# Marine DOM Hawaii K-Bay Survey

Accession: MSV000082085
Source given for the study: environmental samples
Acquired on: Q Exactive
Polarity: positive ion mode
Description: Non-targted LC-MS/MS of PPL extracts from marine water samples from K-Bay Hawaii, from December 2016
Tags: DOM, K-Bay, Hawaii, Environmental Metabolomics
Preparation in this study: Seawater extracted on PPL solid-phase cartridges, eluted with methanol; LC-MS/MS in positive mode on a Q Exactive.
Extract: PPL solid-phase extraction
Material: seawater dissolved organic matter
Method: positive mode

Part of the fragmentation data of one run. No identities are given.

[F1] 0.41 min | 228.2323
|M/Z|Relative intensity|
|:---|:---|
|228.2323|1.000|
|218.5252|0.019|

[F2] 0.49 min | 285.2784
|M/Z|Relative intensity|
|:---|:---|
|281.8870|0.507|
|280.8881|0.586|
|274.9088|0.091|
|263.9038|0.256|
|263.8758|0.806|
|262.8778|1.000|
|258.8936|0.101|
|253.8911|0.338|
|252.8917|0.522|
|235.8804|0.146|
|234.8824|0.252|
|230.9014|0.097|
|225.8967|0.365|
|224.8980|0.536|
|220.8854|0.073|
|207.8863|0.322|
|206.8879|0.398|
|190.2049|0.064|
|90.9768|0.095|

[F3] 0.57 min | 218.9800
|M/Z|Relative intensity|
|:---|:---|
|218.9838|1.000|
|214.9801|0.010|
|201.9739|0.044|
|200.9728|0.126|
|196.9693|0.022|
|195.9739|0.018|
|194.9735|0.008|
|191.9896|0.060|
|190.9887|0.199|
|182.9617|0.010|
|173.9791|0.006|
|172.9781|0.021|
|163.9948|0.011|
|162.9938|0.035|
|153.0097|0.012|
|135.9996|0.008|
|134.9987|0.032|
|116.9882|0.008|
|84.9599|0.008|

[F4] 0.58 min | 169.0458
|M/Z|Relative intensity|
|:---|:---|
|147.0309|0.038|
|146.0298|0.270|
|129.0203|0.188|
|128.0192|1.000|
|118.0349|0.109|
|110.0087|0.113|
|107.9598|0.043|
|105.0033|0.084|
|101.0251|0.030|
|100.0243|0.192|
|86.9927|0.049|
|82.0139|0.052|

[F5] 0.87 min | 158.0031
|M/Z|Relative intensity|
|:---|:---|
|146.9613|0.042|
|144.9974|0.031|
|130.9821|0.040|
|128.9507|0.060|
|125.0025|1.000|
|106.9920|0.452|
|97.0076|0.423|
|85.0285|0.035|
|84.9598|0.095|
|78.9972|0.097|

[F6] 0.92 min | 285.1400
|M/Z|Relative intensity|
|:---|:---|
|285.1441|1.000|
|271.1231|0.035|
|270.1205|0.126|
|268.0818|0.030|
|267.1345|0.014|
|267.0958|0.031|
|261.9828|0.028|
|253.1152|0.031|
|252.1103|0.110|
|239.1394|0.071|
|239.1037|0.095|
|226.1451|0.017|
|225.1233|0.055|
|224.1159|0.053|
|198.0946|0.013|
|197.0923|0.139|
|195.1136|0.012|
|154.0859|0.014|
|138.0547|0.030|
|112.0756|0.014|
|110.0595|0.013|
|97.0284|0.113|

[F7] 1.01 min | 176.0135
|M/Z|Relative intensity|
|:---|:---|
|176.0134|0.150|
|158.9615|0.045|
|158.0030|0.248|
|153.9976|0.052|
|153.9560|0.099|
|149.0235|0.039|
|148.0184|0.041|
|146.9613|0.254|
|135.9454|0.154|
|130.9819|0.045|
|128.9507|0.335|
|125.9610|0.057|
|125.0025|1.000|
|114.9715|0.034|
|107.9504|0.035|
|106.9920|0.443|
|97.0077|0.224|
|88.9685|0.071|
|78.9972|0.047|

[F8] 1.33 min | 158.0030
|M/Z|Relative intensity|
|:---|:---|
|153.9559|0.131|
|146.9613|0.258|
|135.9454|0.182|
|128.9507|0.372|
|125.9610|0.091|
|125.0025|1.000|
|114.9715|0.036|
|107.9505|0.057|
|106.9920|0.440|
|97.0077|0.410|
|90.9478|0.075|
|88.9685|0.067|
|78.9972|0.098|

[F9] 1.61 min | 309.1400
|M/Z|Relative intensity|
|:---|:---|
|309.1445|1.000|
|293.1131|0.067|
|292.1227|0.148|
|292.0825|0.184|
|291.1338|0.270|
|291.0962|0.267|
|286.9309|0.180|
|273.1222|0.051|
|273.0856|0.049|
|265.1179|0.180|
|264.1268|0.049|
|263.1393|0.058|
|263.1018|0.126|
|250.1072|0.048|
|247.1069|0.123|
|246.1140|0.106|
|246.0762|0.091|
|218.0817|0.066|
|179.0842|0.054|
|175.0745|0.081|
|152.0703|0.054|
|124.0756|0.065|

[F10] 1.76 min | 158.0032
|M/Z|Relative intensity|
|:---|:---|
|153.9561|0.154|
|146.9615|0.301|
|135.9455|0.202|
|128.9508|0.443|
|125.9611|0.102|
|125.0026|1.000|
|114.9716|0.035|
|107.9506|0.075|
|106.9921|0.424|
|97.0078|0.428|
|90.9478|0.088|
|88.9686|0.081|
|78.9973|0.100|

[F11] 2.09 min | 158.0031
|M/Z|Relative intensity|
|:---|:---|
|153.9560|0.144|
|146.9614|0.274|
|135.9455|0.180|
|128.9508|0.393|
|125.9610|0.090|
|125.0026|1.000|
|114.9715|0.033|
|107.9505|0.064|
|106.9920|0.423|
|97.0077|0.405|
|90.9478|0.094|
|88.9686|0.072|
|78.9973|0.090|

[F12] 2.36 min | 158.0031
|M/Z|Relative intensity|
|:---|:---|
|153.9560|0.162|
|146.9614|0.289|
|135.9454|0.196|
|128.9508|0.408|
|125.9610|0.089|
|125.0026|1.000|
|114.9715|0.040|
|114.0914|0.089|
|107.9505|0.068|
|106.9920|0.456|
|97.0077|0.424|
|90.9478|0.082|
|88.9685|0.078|
|78.9973|0.092|

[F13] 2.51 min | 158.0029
|M/Z|Relative intensity|
|:---|:---|
|153.9560|0.142|
|146.9614|0.272|
|135.9454|0.191|
|128.9508|0.411|
|125.9611|0.094|
|125.0026|1.000|
|115.0466|0.058|
|114.9715|0.033|
|114.0914|0.102|
|107.9505|0.079|
|106.9920|0.439|
|97.0077|0.410|
|90.9478|0.084|
|88.9686|0.065|
|78.9973|0.093|

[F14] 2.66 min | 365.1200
|M/Z|Relative intensity|
|:---|:---|
|349.1390|0.103|
|349.0983|0.083|
|348.1492|0.386|
|348.1082|0.453|
|347.1557|0.127|
|347.1211|0.446|
|330.0983|0.208|
|321.1456|0.085|
|320.1152|0.118|
|319.1225|0.089|
|305.1095|0.086|
|301.1078|0.154|
|273.1120|0.099|
|215.1066|0.087|
|213.0910|0.113|
|173.0966|0.092|
|140.0683|1.000|
|136.0753|0.087|
|112.0755|0.093|
|111.0438|0.089|
|109.0651|0.090|
|95.0490|0.188|

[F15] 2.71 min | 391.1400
|M/Z|Relative intensity|
|:---|:---|
|374.1293|0.076|
|373.1381|0.042|
|357.1173|0.038|
|339.1101|0.031|
|167.0340|0.134|
|150.0265|0.092|
|149.0235|1.000|

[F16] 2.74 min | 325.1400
|M/Z|Relative intensity|
|:---|:---|
|325.1364|1.000|
|308.1103|0.733|
|307.1265|0.588|
|290.0996|0.332|
|289.1165|0.134|
|280.1172|0.356|
|279.1300|0.181|
|262.1075|0.437|
|261.1141|0.154|
|248.0912|0.087|
|246.1130|0.171|
|233.0817|0.158|
|219.1022|0.198|
|218.1180|0.179|
|215.1073|0.149|
|206.0811|0.093|
|201.0913|0.147|
|191.1068|0.091|
|191.0705|0.144|
|173.0960|0.091|
|147.0802|0.151|
|124.0757|0.161|

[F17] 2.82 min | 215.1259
|M/Z|Relative intensity|
|:---|:---|
|215.1258|1.000|
|198.0555|0.014|
|192.9486|0.016|
|184.0983|0.028|
|170.0810|0.016|
|169.0869|0.019|
|156.1023|0.034|
|151.0757|0.033|
|142.0864|0.032|
|140.0707|0.018|
|139.0755|0.016|
|137.0596|0.037|
|123.0802|0.019|
|113.0597|0.021|
|111.0444|0.018|
|109.1014|0.016|
|109.0647|0.015|
|101.0599|0.021|
|95.0856|0.018|
|95.0493|0.018|
|93.0700|0.017|
|81.0700|0.036|

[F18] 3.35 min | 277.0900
|M/Z|Relative intensity|
|:---|:---|
|260.1267|0.087|
|259.1073|0.081|
|250.1049|0.175|
|249.1010|1.000|
|247.0854|0.467|
|246.1119|0.097|
|232.1176|0.076|
|232.0962|0.083|
|231.0909|0.223|
|229.0747|0.220|
|213.9227|0.156|
|209.0695|0.081|
|205.0748|0.083|
|203.0591|0.167|
|200.0921|0.195|
|191.0590|0.346|
|189.0435|0.172|
|151.0280|0.209|
|133.0173|0.354|
|131.0018|0.105|
|115.0067|0.087|
|112.9910|0.112|

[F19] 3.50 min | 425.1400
|M/Z|Relative intensity|
|:---|:---|
|425.1385|1.000|
|409.1559|0.558|
|408.1235|0.535|
|407.1416|0.311|
|391.1431|0.727|
|390.1212|0.433|
|389.1268|0.299|
|373.1287|0.540|
|363.1462|0.266|
|361.1306|0.350|
|345.1348|0.461|
|344.1180|0.264|
|343.1169|0.300|
|327.1224|0.336|
|315.1214|0.264|
|299.1274|0.332|
|297.1117|0.313|
|285.1116|0.383|
|283.0961|0.284|
|273.1119|0.365|
|241.1222|0.335|
|109.0646|0.314|

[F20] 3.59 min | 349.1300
|M/Z|Relative intensity|
|:---|:---|
|349.1315|1.000|
|333.1458|0.063|
|332.1512|0.174|
|332.1145|0.169|
|331.1614|0.160|
|331.1233|0.191|
|314.1083|0.067|
|305.1476|0.128|
|304.1202|0.127|
|303.1277|0.120|
|286.1088|0.060|
|285.1497|0.062|
|268.1549|0.153|
|233.1658|0.062|
|229.1234|0.105|
|215.1071|0.136|
|173.0965|0.064|
|159.1176|0.060|
|157.1017|0.137|
|143.0860|0.066|
|120.0810|0.147|
|86.0966|0.166|

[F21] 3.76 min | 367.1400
|M/Z|Relative intensity|
|:---|:---|
|351.1454|0.607|
|350.1609|0.388|
|350.1219|0.825|
|349.1315|1.000|
|333.1341|0.593|
|332.1526|0.452|
|332.1149|0.557|
|331.1179|0.713|
|322.1319|0.457|
|321.1351|0.385|
|305.1381|0.403|
|303.1227|0.825|
|287.1279|0.538|
|285.1118|0.429|
|275.1290|0.399|
|261.1122|0.427|
|243.1020|0.416|
|215.1069|0.423|
|201.0908|0.483|
|199.1117|0.386|
|187.1116|0.521|
|173.0959|0.536|

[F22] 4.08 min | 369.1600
|M/Z|Relative intensity|
|:---|:---|
|353.1217|0.705|
|352.1420|0.656|
|351.1467|0.491|
|335.1490|0.647|
|335.1119|1.000|
|334.1323|0.423|
|333.1346|0.488|
|307.1172|0.440|
|305.1385|0.522|
|289.1431|0.599|
|289.1062|0.686|
|287.1279|0.517|
|271.0958|0.428|
|261.1119|0.404|
|245.1160|0.500|
|243.1009|0.437|
|231.1014|0.413|
|217.1228|0.445|
|215.1064|0.443|
|203.1062|0.412|
|201.0910|0.478|
|173.0963|0.473|

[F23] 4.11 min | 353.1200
|M/Z|Relative intensity|
|:---|:---|
|353.1215|1.000|
|337.1292|0.557|
|336.1467|0.673|
|336.1087|0.389|
|335.1498|0.415|
|335.1097|0.478|
|319.1179|0.426|
|317.1389|0.349|
|307.1194|0.346|
|291.1224|0.372|
|290.1045|0.305|
|289.1440|0.344|
|289.1075|0.345|
|273.1122|0.310|
|271.1328|0.373|
|261.1116|0.340|
|245.1165|0.309|
|227.1064|0.311|
|215.1059|0.390|
|173.0963|0.403|
|157.1010|0.318|
|119.0855|0.315|

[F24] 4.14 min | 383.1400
|M/Z|Relative intensity|
|:---|:---|
|367.1395|0.708|
|366.1617|0.404|
|366.1140|0.403|
|365.1216|0.550|
|349.1287|1.000|
|337.1284|0.408|
|331.1175|0.675|
|321.1338|0.627|
|319.1179|0.510|
|303.1223|0.791|
|301.1423|0.395|
|285.1120|0.417|
|275.1273|0.485|
|273.1121|0.435|
|259.0956|0.384|
|257.1167|0.393|
|245.1174|0.381|
|241.1222|0.404|
|229.1228|0.402|
|215.1063|0.431|
|173.0963|0.438|
|161.0966|0.369|

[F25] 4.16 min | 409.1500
|M/Z|Relative intensity|
|:---|:---|
|409.1452|1.000|
|393.1567|0.271|
|392.1735|0.274|
|392.1349|0.272|
|391.1407|0.405|
|375.1452|0.374|
|373.1302|0.278|
|364.1418|0.200|
|357.1344|0.291|
|347.1471|0.303|
|346.1325|0.253|
|345.1335|0.197|
|329.1386|0.236|
|327.1235|0.299|
|299.1279|0.301|
|285.1116|0.280|
|269.1177|0.234|
|257.1178|0.223|
|243.1013|0.218|
|215.1068|0.205|
|213.0906|0.225|
|211.1126|0.218|

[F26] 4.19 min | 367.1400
|M/Z|Relative intensity|
|:---|:---|
|351.1448|0.989|
|350.1656|0.720|
|350.1222|1.000|
|349.1279|0.868|
|333.1338|0.946|
|331.1180|0.531|
|322.1318|0.500|
|305.1393|0.544|
|303.1234|0.896|
|287.1268|0.974|
|285.1122|0.724|
|259.1331|0.534|
|257.1153|0.599|
|243.1008|0.626|
|241.1217|0.637|
|229.1229|0.526|
|215.1074|0.732|
|203.1066|0.505|
|201.0909|0.566|
|189.0909|0.503|
|173.0963|0.543|
|157.1014|0.538|

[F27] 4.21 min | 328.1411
|M/Z|Relative intensity|
|:---|:---|
|311.1474|0.582|
|311.1095|0.938|
|293.1381|1.000|
|293.1010|0.840|
|275.1276|0.631|
|265.1444|0.494|
|265.1074|0.760|
|247.1330|0.679|
|247.0967|0.581|
|229.1221|0.572|
|219.1019|0.514|
|205.1228|0.612|
|189.0909|0.576|
|177.0908|0.548|
|173.0963|0.558|
|165.0914|0.564|
|163.0753|0.656|
|161.0961|0.601|
|140.1073|0.867|
|133.1014|0.566|
|98.9843|0.856|
|95.0492|0.558|

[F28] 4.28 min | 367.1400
|M/Z|Relative intensity|
|:---|:---|
|367.1370|1.000|
|351.1453|0.357|
|350.1663|0.342|
|350.1232|0.508|
|349.1296|0.425|
|333.1332|0.415|
|331.1538|0.239|
|331.1175|0.387|
|322.1332|0.278|
|321.1341|0.316|
|315.1223|0.297|
|305.1384|0.253|
|303.1224|0.406|
|287.1275|0.364|
|285.1118|0.250|
|257.1168|0.339|
|229.1222|0.290|
|217.1224|0.231|
|215.1065|0.338|
|201.0912|0.288|
|173.0962|0.316|
|145.1013|0.235|

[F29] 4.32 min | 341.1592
|M/Z|Relative intensity|
|:---|:---|
|341.1566|1.000|
|325.1278|0.595|
|324.1476|0.441|
|307.1169|0.885|
|289.1440|0.426|
|289.1072|0.399|
|279.1219|0.417|
|277.1069|0.339|
|261.1107|0.486|
|243.1018|0.340|
|231.1019|0.368|
|217.1219|0.533|
|215.1069|0.404|
|205.1222|0.375|
|203.1069|0.480|
|191.1064|0.347|
|171.1170|0.375|
|161.0958|0.451|
|133.0858|0.392|
|117.0548|0.862|
|103.0753|0.421|
|89.0599|0.354|

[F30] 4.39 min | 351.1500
|M/Z|Relative intensity|
|:---|:---|
|335.1512|0.496|
|334.1967|0.474|
|334.1312|0.842|
|333.1351|1.000|
|319.1281|0.749|
|316.1205|0.381|
|315.1234|0.423|
|306.1362|0.409|
|305.1385|0.625|
|287.1277|0.745|
|271.1324|0.400|
|269.1175|0.443|
|259.1329|0.387|
|241.1227|0.426|
|227.1066|0.405|
|189.0911|0.413|
|185.0964|0.387|
|171.1166|0.430|
|161.0964|0.372|
|157.1018|0.389|
|119.0856|0.378|
|109.0652|0.423|
